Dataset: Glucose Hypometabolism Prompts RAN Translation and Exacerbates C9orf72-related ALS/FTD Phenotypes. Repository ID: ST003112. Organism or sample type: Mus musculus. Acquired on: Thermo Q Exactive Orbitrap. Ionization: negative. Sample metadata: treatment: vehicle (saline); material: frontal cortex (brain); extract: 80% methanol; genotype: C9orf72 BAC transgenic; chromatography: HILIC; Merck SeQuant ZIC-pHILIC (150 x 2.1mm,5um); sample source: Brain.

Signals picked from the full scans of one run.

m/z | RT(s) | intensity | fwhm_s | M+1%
611.145 | 816 | 1.6e6 | 13 | 23
89.024 | 818 | 4.4e6 | 8 | -
247.057 | 822 | 4.8e5 | 13 | 7
252.924 | 827 | 5.1e5 | 38 | -
174.947 | 828 | 6.2e5 | 43 | -
184.986 | 830 | 4.7e5 | 20 | -
195.992 | 832 | 7.8e5 | 10 | 5
236.023 | 834 | 1.6e6 | 9 | 7
89.024 | 840 | 5.7e6 | 11 | -
88.004 | 841 | 5.5e5 | 24 | -
401.060 | 842 | 3.4e6 | 15 | 12
133.014 | 842 | 4.2e5 | 44 | -
303.083 | 844 | 2.4e7 | 15 | 13
607.174 | 844 | 5.1e6 | 11 | 26
285.073 | 844 | 4.6e6 | 15 | 12
325.065 | 844 | 4.2e5 | 14 | 11
89.024 | 846 | 5.5e6 | 10 | -
205.035 | 846 | 1.0e6 | 28 | 8
130.087 | 851 | 6.1e5 | 54 | -
261.073 | 854 | 7.8e5 | 11 | 10
89.024 | 856 | 5.3e6 | 16 | -
289.068 | 856 | 1.4e6 | 10 | 12
247.057 | 856 | 6.7e5 | 9 | 8
271.057 | 856 | 4.1e5 | 8 | 12
96.960 | 859 | 5.6e5 | 4 | -
88.988 | 860 | 8.5e5 | 12 | 2
210.972 | 860 | 4.1e5 | 12 | -
96.960 | 861 | 2.7e6 | 4 | -
288.950 | 861 | 4.5e5 | 13 | -
442.017 | 863 | 1.1e6 | 16 | -
166.975 | 863 | 6.5e5 | 13 | 4
401.050 | 864 | 2.2e6 | 12 | 12
264.942 | 867 | 5.8e5 | 9 | 4
96.960 | 868 | 5.9e6 | 12 | -
194.927 | 868 | 4.5e6 | 8 | -
174.937 | 868 | 1.2e6 | 12 | -
252.915 | 868 | 9.9e5 | 12 | -
336.016 | 868 | 5.0e5 | 13 | 8
196.923 | 868 | 3.8e5 | 8 | -
98.956 | 868 | 3.8e5 | 12 | -
270.925 | 869 | 2.1e6 | 16 | -
89.024 | 872 | 5.1e6 | 22 | -
348.903 | 872 | 6.3e5 | 16 | 15
138.971 | 884 | 9.2e6 | 12 | 2
111.009 | 888 | 5.9e5 | 7 | -
145.098 | 892 | 1.5e6 | 19 | 6
88.004 | 892 | 5.4e5 | 17 | 3
173.009 | 898 | 1.0e7 | 14 | 7
116.072 | 898 | 4.2e5 | 5 | -
129.019 | 899 | 3.3e6 | 14 | 6
130.087 | 899 | 6.2e5 | 19 | -
191.020 | 901 | 4.4e7 | 47 | 7
111.009 | 901 | 1.9e6 | 32 | 6
89.024 | 907 | 5.0e6 | 12 | -
372.970 | 910 | 1.3e6 | 46 | 13
294.993 | 910 | 9.5e5 | 54 | 6
205.035 | 912 | 8.8e5 | 15 | 8
96.970 | 912 | 8.4e5 | 135 | -
130.087 | 915 | 6.1e5 | 5 | -
230.530 | 919 | 4.9e5 | 15 | 20
89.024 | 924 | 4.6e6 | 14 | -
173.104 | 925 | 2.3e6 | 22 | -
89.024 | 928 | 4.2e6 | 11 | -
130.087 | 928 | 6.1e5 | 6 | -
88.004 | 929 | 5.5e5 | 22 | -
320.978 | 931 | 4.1e5 | 14 | 8
130.087 | 933 | 6.4e5 | 10 | -
116.072 | 934 | 4.3e5 | 19 | -
155.002 | 935 | 1.6e6 | 154 | -
130.087 | 948 | 6.2e5 | 114 | -
88.004 | 950 | 5.3e5 | 18 | -
129.019 | 964 | 2.4e6 | 15 | 6
173.009 | 964 | 1.5e6 | 13 | 8
89.024 | 971 | 4.9e6 | 43 | -
89.024 | 992 | 4.6e6 | 11 | -
88.004 | 992 | 5.0e5 | 8 | -
89.024 | 996 | 4.7e6 | 12 | -
89.024 | 1007 | 4.7e6 | 7 | -
116.072 | 1007 | 4.1e5 | 118 | -
177.040 | 1008 | 1.9e6 | 462 | -
88.004 | 1012 | 5.0e5 | 5 | -
89.024 | 1027 | 4.8e6 | 9 | -
88.004 | 1027 | 5.4e5 | 9 | -
320.062 | 1038 | 1.4e6 | 15 | 12
88.004 | 1038 | 5.0e5 | 12 | -
89.024 | 1040 | 4.2e6 | 16 | -
88.004 | 1044 | 5.0e5 | 8 | -
194.906 | 1045 | 9.2e5 | 82 | -
179.014 | 1045 | 8.3e5 | 161 | -
99.006 | 1045 | 5.5e5 | 117 | -
89.024 | 1048 | 4.2e6 | 9 | -
172.958 | 1049 | 1.4e6 | 105 | -
89.024 | 1052 | 4.3e6 | 5 | -
232.979 | 1052 | 4.3e5 | 104 | -
124.040 | 1052 | 4.1e5 | 145 | -
